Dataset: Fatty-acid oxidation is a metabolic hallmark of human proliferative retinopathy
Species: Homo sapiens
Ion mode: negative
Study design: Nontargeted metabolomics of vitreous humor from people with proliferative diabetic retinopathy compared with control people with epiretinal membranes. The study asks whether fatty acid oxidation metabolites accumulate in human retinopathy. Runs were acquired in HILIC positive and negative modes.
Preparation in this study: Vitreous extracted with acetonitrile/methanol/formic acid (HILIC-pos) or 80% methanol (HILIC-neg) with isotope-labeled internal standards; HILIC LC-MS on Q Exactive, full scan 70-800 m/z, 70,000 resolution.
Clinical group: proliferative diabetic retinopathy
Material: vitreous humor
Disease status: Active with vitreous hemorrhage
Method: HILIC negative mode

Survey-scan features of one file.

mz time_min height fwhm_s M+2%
108.996 14.64 8.1e5 3 -
136.991 14.64 3.1e5 16 -
220.065 14.64 1.4e5 60 -
169.018 14.65 1.6e5 32 -
116.072 14.65 1.6e5 42 -
108.996 14.65 7.9e5 2 -
241.217 14.66 2.1e5 8 -
76.970 14.66 1.2e6 2 -
250.145 14.67 3.2e5 5 -
172.952 14.67 3.1e5 3 -
172.951 14.67 2.6e5 7 -
86.000 14.67 5.8e5 3 -
195.051 14.67 2.2e5 94 -
76.970 14.68 1.1e6 3 -
108.996 14.69 9.0e5 2 -
281.249 14.69 3.7e5 6 -
86.000 14.70 5.5e5 3 -
119.017 14.70 3.1e5 10 -
172.950 14.70 2.8e5 9 -
172.952 14.72 2.7e5 4 -
141.017 14.74 1.7e6 2 -
86.000 14.75 5.4e5 2 -
172.952 14.78 2.3e5 2 -
86.000 14.78 6.0e5 3 -
283.264 14.79 1.3e6 7 -
105.019 14.80 2.7e5 15 -
121.030 14.81 2.0e5 42 -
129.056 14.81 1.3e5 15 -
103.040 14.81 1.3e5 16 -
76.970 14.86 5.5e5 2 -
115.040 14.86 1.9e5 16 -
156.013 14.87 9.9e5 87 -
108.996 14.90 4.5e5 2 -
86.000 14.91 6.5e5 8 -
108.996 14.92 5.9e5 2 -
172.951 14.94 2.3e5 8 -
76.970 14.94 7.5e5 1 -
172.951 14.95 2.4e5 6 -
175.035 14.95 1.6e5 11 -
136.991 14.98 2.4e5 44 -
86.000 14.98 6.8e5 7 -
175.051 14.99 1.5e5 14 -
366.053 15.00 2.1e5 73 -
175.954 15.02 1.4e5 43 -
108.996 15.04 1.5e6 4 -
212.065 15.05 2.7e5 8 -
172.950 15.05 2.6e5 8 -
105.989 15.05 3.0e5 29 -
108.996 15.07 1.7e6 2 -
86.000 15.07 6.0e5 2 -
76.970 15.08 1.3e6 6 -
89.024 15.09 1.7e6 9 -
119.017 15.09 4.0e5 15 -
86.000 15.10 6.3e5 4 -
76.970 15.12 1.5e6 4 -
105.989 15.14 3.2e5 24 -
175.051 15.16 1.6e5 12 -
172.951 15.17 2.3e5 13 -
175.036 15.17 1.5e5 10 -
119.017 15.19 4.5e5 5 -
86.000 15.20 5.9e5 2 -
168.963 15.21 7.8e5 15 -
96.977 15.22 2.5e5 22 -
177.040 15.23 8.4e5 16 -
175.035 15.23 1.5e5 3 -
89.024 15.24 1.5e6 2 -
175.051 15.25 1.8e5 8 -
89.024 15.27 1.4e6 2 -
119.017 15.27 5.3e5 6 -
86.000 15.28 6.0e5 2 -
141.017 15.28 1.7e6 6 -
89.024 15.29 1.5e6 6 -
172.951 15.29 2.2e5 13 -
110.993 15.29 1.9e5 8 -
141.017 15.30 1.7e6 7 -
177.040 15.30 7.6e5 2 -
123.012 15.30 6.3e5 7 -
86.000 15.30 5.5e5 2 -
90.986 15.32 9.1e5 10 -
286.105 15.34 1.5e5 92 -
123.012 15.34 8.3e5 2 -
175.051 15.36 1.5e5 4 -
177.040 15.37 7.9e5 5 -
119.017 15.37 5.8e5 6 -
175.051 15.37 1.7e5 2 -
90.986 15.38 1.1e6 3 -
110.993 15.38 2.3e5 3 -
175.036 15.38 1.5e5 8 -
89.024 15.39 1.3e6 1 -
212.061 15.39 2.4e5 13 -
86.000 15.40 5.2e5 4 -
110.993 15.40 2.2e5 1 -
89.024 15.40 1.4e6 6 -
172.950 15.42 1.8e5 4 -
141.017 15.43 1.5e6 7 -
119.017 15.43 5.6e5 1 -
177.040 15.43 8.1e5 4 -
172.951 15.44 1.7e5 4 -
90.986 15.45 1.4e6 4 -
172.966 15.45 2.0e5 13 -
78.967 15.45 1.4e5 1 -
90.986 15.47 1.6e6 1 -
177.040 15.47 8.7e5 1 -
96.977 15.47 2.3e5 2 -
172.950 15.47 1.7e5 10 -
212.061 15.47 2.5e5 5 -
172.952 15.47 1.9e5 1 -
78.967 15.49 1.4e5 2 -
109.996 15.51 5.0e5 15 -
96.977 15.51 2.5e5 4 -
141.001 15.51 1.4e5 4 -
86.000 15.51 5.2e5 3 -
89.024 15.52 1.5e6 4 -
78.967 15.53 1.5e5 3 -
212.058 15.54 1.4e5 5 -
177.040 15.54 9.6e5 5 -
89.024 15.56 1.4e6 4 -
110.993 15.56 3.7e5 12 -
109.996 15.59 5.6e5 4 -
175.051 15.60 1.7e5 4 -
175.037 15.61 2.3e5 3 -
175.035 15.61 2.0e5 7 -
175.051 15.62 1.8e5 7 -
96.977 15.63 2.8e5 10 -
212.058 15.64 1.4e5 3 -
141.017 15.64 1.4e6 2 -
78.967 15.64 1.8e5 7 -
89.024 15.65 1.4e6 1 -
175.052 15.65 2.1e5 3 -
134.973 15.67 1.5e5 1 -
212.061 15.68 3.3e5 12 -
78.967 15.69 1.6e5 2 -
172.965 15.70 1.5e5 18 -
89.024 15.71 1.3e6 2 -
119.017 15.72 6.8e5 17 -
78.967 15.73 1.9e5 2 -
96.977 15.74 2.5e5 7 -
89.024 15.75 1.3e6 1 2
110.993 15.75 4.8e5 8 -
136.991 15.75 1.6e5 5 -
172.950 15.75 1.4e5 6 -
207.063 15.76 1.3e5 2 -
141.017 15.76 1.4e6 2 -
175.037 15.76 1.9e5 6 -
119.017 15.79 7.3e5 12 -
109.996 15.79 7.0e5 14 -
175.051 15.79 1.8e5 5 -
78.967 15.80 2.0e5 4 -
212.058 15.81 1.4e5 4 -
148.989 15.82 1.5e5 14 -
141.001 15.83 1.6e5 14 -
89.024 15.83 1.4e6 3 -
175.035 15.83 2.0e5 11 -
78.967 15.83 1.8e5 2 -
110.993 15.84 4.4e5 7 -
172.950 15.85 1.6e5 3 -
89.024 15.86 1.5e6 1 -
96.977 15.86 2.5e5 6 -
175.050 15.86 2.1e5 8 -
175.036 15.87 1.8e5 7 -
156.013 15.87 3.6e5 2 -
175.051 15.87 2.2e5 7 -
212.058 15.87 1.6e5 4 -
78.967 15.87 1.4e5 1 -
141.017 15.89 1.4e6 6 -
254.020 15.91 1.4e5 3 -
175.036 15.92 1.7e5 7 -
141.001 15.93 1.4e5 3 -
78.967 15.94 1.5e5 1 -
96.977 15.95 2.3e5 2 -
